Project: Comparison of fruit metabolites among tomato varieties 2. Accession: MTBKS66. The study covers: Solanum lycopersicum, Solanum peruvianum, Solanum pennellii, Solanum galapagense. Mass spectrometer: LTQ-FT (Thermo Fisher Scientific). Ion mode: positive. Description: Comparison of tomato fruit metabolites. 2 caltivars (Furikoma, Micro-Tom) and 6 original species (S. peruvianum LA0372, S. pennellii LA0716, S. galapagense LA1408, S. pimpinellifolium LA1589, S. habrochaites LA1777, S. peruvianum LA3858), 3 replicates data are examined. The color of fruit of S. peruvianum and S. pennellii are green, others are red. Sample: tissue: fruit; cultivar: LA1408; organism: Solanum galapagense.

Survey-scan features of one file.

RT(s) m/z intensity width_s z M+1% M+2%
1004 207.159 1.1e4 10 - - -
1005 231.134 5.9e4 5 - - -
1005 377.041 4.9e4 62 - - -
1005 236.184 4.5e4 29 - - -
1005 469.354 1.7e4 28 - - -
1005 1118.723 1.6e4 18 - - -
1005 610.212 1.2e4 34 - - -
1007 190.107 5.9e4 12 - - -
1007 163.075 3.5e4 7 - - -
1009 438.233 8.1e4 7 - - -
1009 325.091 1.3e4 9 - - -
1011 611.287 2.1e4 54 - - -
1013 307.165 8.5e4 10 - - -
1013 339.238 7.8e4 4 - - -
1014 510.266 8.7e4 5 2 48 -
1014 381.036 2.0e4 39 - - -
1015 511.275 9.3e4 4 - - -
1017 543.155 8.6e4 6 - - -
1017 350.248 2.5e4 6 - - -
1018 609.270 5.8e4 49 1 34 -
1018 307.176 3.9e4 6 - - -
1018 540.947 3.0e4 20 - - -
1018 545.244 1.4e4 6 - - -
1020 345.154 5.1e4 7 - - -
1020 341.090 3.7e4 8 - - -
1020 345.118 2.5e4 6 - - -
1020 1118.724 2.2e4 24 - - -
1020 469.353 1.9e4 9 - - -
1020 349.241 1.8e4 8 - - -
1020 810.433 9.5e3 18 2 68 -
1021 177.168 6.7e4 16 - - -
1021 345.154 4.8e4 5 - - -
1021 605.271 3.3e4 7 - - -
1021 362.181 3.0e4 7 - - -
1021 382.029 1.4e4 12 - - -
1023 528.172 2.3e4 8 - - -
1023 1102.702 2.3e4 84 1 59 -
1023 811.918 2.1e4 36 - - -
1023 610.212 1.5e4 40 - - -
1025 597.171 8.8e4 8 1 30 -
1025 276.217 6.7e4 5 - - -
1025 407.688 3.2e4 8 2 45 -
1025 325.112 2.0e4 10 - - -
1025 325.092 1.0e4 17 - - -
1025 324.207 1.0e4 10 - - -
1025 307.169 8.6e3 10 - - -
1025 236.114 8.0e3 10 - - -
1026 597.191 3.2e4 10 - - -
1026 198.185 1.7e4 23 - - -
1026 207.159 1.1e4 12 - - -
1028 556.139 4.3e4 7 - - -
1028 294.264 2.3e4 25 - - -
1030 549.255 1.0e5 9 1 23 -
1030 274.201 6.4e4 6 - - -
1030 337.176 3.7e4 12 - - -
1030 249.206 3.2e4 19 - - -
1030 549.246 1.9e4 7 - - -
1030 810.899 1.9e4 18 - - -
1032 376.042 2.2e4 17 - - -
1032 457.235 1.2e4 10 - - -
1032 376.046 6.2e3 17 - - -
1034 251.149 9.0e4 8 - - -
1034 457.222 3.5e4 8 - - -
1034 325.113 2.8e4 12 - - -
1034 1016.518 2.8e4 8 2 79 -
1034 266.233 2.8e4 42 - - -
1034 474.258 2.5e4 15 - - -
1034 143.118 1.0e4 25 - - -
1034 235.184 9.7e3 15 - - -
1036 142.098 4.5e4 8 - - -
1036 430.224 4.2e4 10 - - -
1036 1022.481 2.1e4 8 - - -
1036 224.186 1.2e4 20 - - -
1036 612.210 1.1e4 10 - - -
1036 195.088 1.0e4 8 - - -
1036 380.040 6.2e3 14 - - -
1036 337.169 4.7e3 15 - - -
1037 678.283 6.2e4 8 - - -
1037 408.181 5.2e4 8 - - -
1040 355.103 5.8e4 8 - - -
1042 821.354 3.2e4 7 - - -
1042 610.295 8.8e3 41 - - -
1043 357.118 5.7e4 7 - - -
1043 573.301 5.6e4 9 - - -
1043 401.107 2.2e4 10 - - -
1045 409.306 8.5e4 12 1 31 -
1045 161.108 7.5e4 6 - - -
1045 395.280 4.0e4 8 - - -
1045 202.132 3.2e4 13 - - -
1045 202.131 2.8e4 9 - - -
1045 1495.757 2.3e4 17 - - -
1045 202.136 1.5e4 17 - - -
1047 344.133 8.0e4 9 - - -
1047 407.167 5.6e4 10 - - -
1047 367.259 4.2e4 8 - - -
1047 495.233 3.8e4 6 - - -
1047 1261.792 3.7e4 10 1 73 -
1050 935.380 5.1e4 8 - - -
1050 979.307 4.6e4 6 - - -
1050 345.118 4.2e4 8 - - -
